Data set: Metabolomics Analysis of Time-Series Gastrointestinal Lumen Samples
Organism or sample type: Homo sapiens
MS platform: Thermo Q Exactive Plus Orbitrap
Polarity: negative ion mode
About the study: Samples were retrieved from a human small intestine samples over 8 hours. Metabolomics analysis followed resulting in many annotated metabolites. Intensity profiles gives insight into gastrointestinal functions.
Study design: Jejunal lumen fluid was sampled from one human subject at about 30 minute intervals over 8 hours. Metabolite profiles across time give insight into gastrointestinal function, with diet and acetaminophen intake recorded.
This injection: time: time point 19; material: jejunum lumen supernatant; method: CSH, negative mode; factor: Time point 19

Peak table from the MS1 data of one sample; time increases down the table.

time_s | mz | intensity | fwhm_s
107 | 137.0258 | 4.0e5 | 5
107 | 212.0957 | 2.0e5 | 6
107 | 213.1330 | 1.4e5 | 5
107 | 544.3147 | 1.1e5 | 3
107 | 297.9963 | 9.9e4 | 14
107 | 570.3406 | 6.5e4 | 3
107 | 361.2579 | 2.2e5 | 3
107 | 166.0313 | 2.0e5 | 12
107 | 370.2422 | 1.1e5 | 3
107 | 215.0811 | 1.1e5 | 8
107 | 505.2524 | 9.4e4 | 3
108 | 477.1960 | 2.2e5 | 2
108 | 203.9441 | 9.5e4 | 6
108 | 313.2161 | 1.8e5 | 3
108 | 399.2190 | 1.4e5 | 2
108 | 393.2827 | 1.2e5 | 6
108 | 401.2146 | 1.0e5 | 2
109 | 385.2343 | 4.0e5 | 3
109 | 135.0340 | 2.2e5 | 7
109 | 361.1902 | 1.3e5 | 2
109 | 174.9604 | 9.1e4 | 6
109 | 364.8877 | 5.7e4 | 7
109 | 211.2259 | 1.8e5 | 3
109 | 352.9276 | 1.2e5 | 2
109 | 118.9678 | 1.1e5 | 3
109 | 312.8969 | 1.0e5 | 3
111 | 137.0258 | 3.5e5 | 7
112 | 387.2737 | 2.0e5 | 3
112 | 358.9446 | 1.1e5 | 5
112 | 272.9205 | 8.8e4 | 10
112 | 181.0078 | 8.4e4 | 5
112 | 440.9471 | 8.7e4 | 3
113 | 213.0220 | 1.1e5 | 4
113 | 212.0480 | 1.4e5 | 6
114 | 211.2235 | 1.1e5 | 5
114 | 292.8901 | 3.4e5 | 124
115 | 212.1102 | 9.0e4 | 3
115 | 461.2890 | 2.0e5 | 2
115 | 437.2445 | 1.8e5 | 3
115 | 213.1319 | 1.0e5 | 6
115 | 212.0546 | 3.1e5 | 6
115 | 337.1902 | 1.8e5 | 4
115 | 403.3049 | 5.9e4 | 3
116 | 375.2737 | 1.3e5 | 3
116 | 379.2107 | 1.1e5 | 2
116 | 146.0231 | 6.5e4 | 14
116 | 363.2139 | 6.1e4 | 3
116 | 453.1962 | 2.7e5 | 3
116 | 443.2373 | 1.5e5 | 3
116 | 347.2189 | 1.4e5 | 3
116 | 611.5055 | 1.1e5 | 3
116 | 204.9690 | 9.6e4 | 4
116 | 121.0278 | 5.6e4 | 11
117 | 387.2736 | 1.4e5 | 4
117 | 268.9002 | 9.6e4 | 6
119 | 212.0991 | 2.0e5 | 6
119 | 114.9346 | 1.8e5 | 4
119 | 215.0810 | 8.0e4 | 8
119 | 137.0258 | 3.5e5 | 4
119 | 336.8973 | 1.0e5 | 1
119 | 164.0450 | 8.1e4 | 13
120 | 201.0240 | 1.1e5 | 4
120 | 293.8900 | 9.7e4 | 8
121 | 212.0924 | 3.4e5 | 5
121 | 135.0342 | 2.4e5 | 14
121 | 215.0808 | 8.3e4 | 5
121 | 461.2895 | 7.5e4 | 2
121 | 141.0177 | 6.7e4 | 4
121 | 437.2892 | 2.2e5 | 3
121 | 413.2445 | 1.1e5 | 3
122 | 336.9084 | 1.2e5 | 6
124 | 375.2737 | 2.6e5 | 3
124 | 211.2258 | 1.6e5 | 3
125 | 496.8885 | 7.5e4 | 25
125 | 474.8522 | 1.1e5 | 2
125 | 215.0667 | 7.7e4 | 3
126 | 399.2735 | 2.4e5 | 3
126 | 381.0078 | 9.2e4 | 3
126 | 212.0451 | 1.1e5 | 9
126 | 116.9708 | 2.3e5 | 32
126 | 175.9516 | 9.0e4 | 4
127 | 213.0192 | 1.2e5 | 6
127 | 301.2160 | 3.1e5 | 6
127 | 437.2895 | 1.5e5 | 3
128 | 393.2829 | 1.2e5 | 8
128 | 415.3054 | 9.0e4 | 12
128 | 364.8877 | 8.8e4 | 10
129 | 268.9002 | 1.1e5 | 2
129 | 142.9772 | 2.8e5 | 4
129 | 293.8901 | 9.0e4 | 5
130 | 433.3329 | 1.1e5 | 2
130 | 212.9262 | 2.2e5 | 4
130 | 135.0343 | 2.1e5 | 7
130 | 211.2262 | 1.9e5 | 2
130 | 332.2693 | 1.5e5 | 4
130 | 215.0810 | 1.2e5 | 3
131 | 200.9483 | 1.3e5 | 4
131 | 212.0514 | 1.9e5 | 4
131 | 568.3599 | 1.5e5 | 3
131 | 142.0394 | 1.1e5 | 2
131 | 341.2682 | 1.1e5 | 2
132 | 445.2197 | 1.6e5 | 5
132 | 474.8519 | 1.0e5 | 11
132 | 463.3264 | 1.5e5 | 3
133 | 389.2451 | 2.3e5 | 3
133 | 336.9084 | 1.3e5 | 5
134 | 142.9773 | 3.0e5 | 9
134 | 212.0958 | 2.1e5 | 26
134 | 269.2476 | 1.2e5 | 2
134 | 370.2429 | 1.1e5 | 4
134 | 387.2501 | 1.0e5 | 2
134 | 148.1115 | 1.2e5 | 3
134 | 213.0218 | 1.2e5 | 11
134 | 220.0188 | 1.2e5 | 9
134 | 226.0896 | 9.9e4 | 7
135 | 297.9963 | 9.2e4 | 7
135 | 235.9520 | 9.2e4 | 5
135 | 146.0231 | 8.1e4 | 7
136 | 276.9418 | 1.0e5 | 5
136 | 358.9446 | 1.0e5 | 5
136 | 305.0221 | 8.2e4 | 5
137 | 137.0258 | 3.9e5 | 8
137 | 212.0481 | 1.3e5 | 6
137 | 159.9740 | 1.1e5 | 3
137 | 136.9351 | 9.4e4 | 4
137 | 142.0394 | 8.8e4 | 4
137 | 370.8671 | 1.1e5 | 8
137 | 237.8701 | 8.5e4 | 4
137 | 396.8753 | 8.5e4 | 4
137 | 212.0412 | 7.7e4 | 8
138 | 262.0199 | 1.9e5 | 6
138 | 213.1337 | 1.5e5 | 46
138 | 223.0188 | 1.4e5 | 7
139 | 135.0342 | 1.9e5 | 16
139 | 214.0645 | 1.6e5 | 9
139 | 316.2088 | 1.1e5 | 3
140 | 356.2340 | 4.1e5 | 3
140 | 432.2155 | 2.2e5 | 2
140 | 178.9435 | 1.3e5 | 4
140 | 422.2562 | 1.3e5 | 2
140 | 236.9152 | 1.3e5 | 4
140 | 326.2382 | 7.9e4 | 2
140 | 416.2400 | 7.2e4 | 2
140 | 536.4714 | 2.1e5 | 2
140 | 301.2373 | 1.7e5 | 3
140 | 246.9800 | 1.6e5 | 15
140 | 358.2297 | 1.5e5 | 2
140 | 315.1874 | 1.5e5 | 3
140 | 295.2244 | 7.9e4 | 4
141 | 429.1964 | 5.0e5 | 3
141 | 355.2107 | 4.8e5 | 2
141 | 323.2189 | 3.6e5 | 4
141 | 313.1904 | 3.2e5 | 4
141 | 511.4711 | 3.0e5 | 2
141 | 533.4536 | 2.7e5 | 3
141 | 156.9957 | 1.8e5 | 2
141 | 440.2822 | 1.3e5 | 3
141 | 495.2237 | 7.9e4 | 3
141 | 139.0215 | 6.4e4 | 8
141 | 377.2268 | 5.9e4 | 3
141 | 419.2377 | 4.4e5 | 3
141 | 304.2102 | 6.4e4 | 8
141 | 242.9843 | 5.9e4 | 17
141 | 587.5059 | 2.0e5 | 3
141 | 341.2567 | 1.4e5 | 4
142 | 413.2206 | 1.9e5 | 4
142 | 305.2473 | 1.6e5 | 4
142 | 339.2137 | 1.2e5 | 3
142 | 137.0258 | 4.3e5 | 11
142 | 154.9494 | 6.0e4 | 6
143 | 412.8944 | 1.1e5 | 3
143 | 164.0450 | 9.3e4 | 5
144 | 414.8857 | 1.8e5 | 11
144 | 474.8519 | 1.1e5 | 4
145 | 268.8999 | 1.1e5 | 2
145 | 364.8877 | 1.0e5 | 8
145 | 434.8594 | 9.7e4 | 3
145 | 287.9103 | 1.3e5 | 4
145 | 256.9559 | 9.5e4 | 4
145 | 415.3052 | 9.3e4 | 6
145 | 312.8968 | 8.5e4 | 8
145 | 418.9116 | 1.1e5 | 3
145 | 297.9964 | 9.0e4 | 9
146 | 469.2639 | 2.0e5 | 11
146 | 267.2318 | 1.7e5 | 2
146 | 358.9446 | 1.1e5 | 5
146 | 141.9808 | 8.8e4 | 7
146 | 336.8974 | 8.1e4 | 8
146 | 393.2826 | 7.3e4 | 3
147 | 214.0646 | 1.7e5 | 7
147 | 213.1354 | 1.2e5 | 2
147 | 227.2005 | 9.8e4 | 2
147 | 136.9348 | 8.9e4 | 1
147 | 116.9328 | 8.6e4 | 4
147 | 212.1092 | 6.5e4 | 5
148 | 374.8931 | 1.8e5 | 11
148 | 202.9860 | 1.8e5 | 8
148 | 409.2433 | 1.2e5 | 7
148 | 496.8879 | 1.0e5 | 1
148 | 118.9678 | 8.7e4 | 9
